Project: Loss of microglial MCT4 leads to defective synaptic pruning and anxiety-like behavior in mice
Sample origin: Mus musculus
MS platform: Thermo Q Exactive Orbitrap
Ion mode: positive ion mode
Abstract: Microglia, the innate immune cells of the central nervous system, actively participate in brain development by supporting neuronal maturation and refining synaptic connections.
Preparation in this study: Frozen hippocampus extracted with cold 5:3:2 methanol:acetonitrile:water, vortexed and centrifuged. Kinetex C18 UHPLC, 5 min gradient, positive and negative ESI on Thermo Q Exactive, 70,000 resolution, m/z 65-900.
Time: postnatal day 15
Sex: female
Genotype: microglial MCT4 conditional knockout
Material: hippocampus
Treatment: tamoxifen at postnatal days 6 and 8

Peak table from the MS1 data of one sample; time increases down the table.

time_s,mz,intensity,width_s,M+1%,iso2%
139,557.095,4.6e4,4,44,40
139,536.166,1.5e4,5,46,32
139,89.617,4.5e3,3,-,-
139,282.280,3.6e3,4,-,-
139,360.326,3.5e3,3,-,-
139,136.049,2.7e3,5,-,-
140,482.325,2.0e4,18,-,-
140,81.617,4.4e3,5,-,-
140,87.399,3.6e3,3,-,-
141,102.034,8.0e3,10,-,-
142,298.274,3.1e4,2,-,-
142,280.264,2.1e4,3,-,-
142,342.337,5.7e3,5,-,-
142,739.511,4.8e3,9,-,-
142,299.258,3.7e3,3,-,-
142,722.506,1.5e4,3,-,-
142,87.062,6.4e3,6,-,-
142,81.505,4.3e3,6,-,-
143,105.042,1.7e5,2,-,-
143,678.480,2.2e4,2,-,-
143,86.097,1.3e4,5,-,-
143,305.269,1.1e4,2,-,-
143,258.900,8.3e3,3,-,-
143,283.263,8.0e3,4,-,-
143,322.296,5.7e3,3,-,-
143,118.123,4.7e3,3,-,-
143,431.250,3.1e3,6,-,-
143,844.525,2.9e3,4,-,-
143,550.629,2.8e3,16,-,-
143,846.541,2.7e3,6,-,-
143,741.526,2.6e3,4,-,-
143,146.981,2.8e5,3,-,-
143,124.087,9.8e4,9,-,-
143,811.605,5.8e4,14,-,-
143,84.508,5.1e4,4,-,-
143,634.453,2.5e4,2,34,-
143,145.986,2.5e4,3,-,-
143,816.555,2.5e4,13,58,20
143,590.427,2.4e4,2,-,-
143,798.541,1.9e4,3,41,22
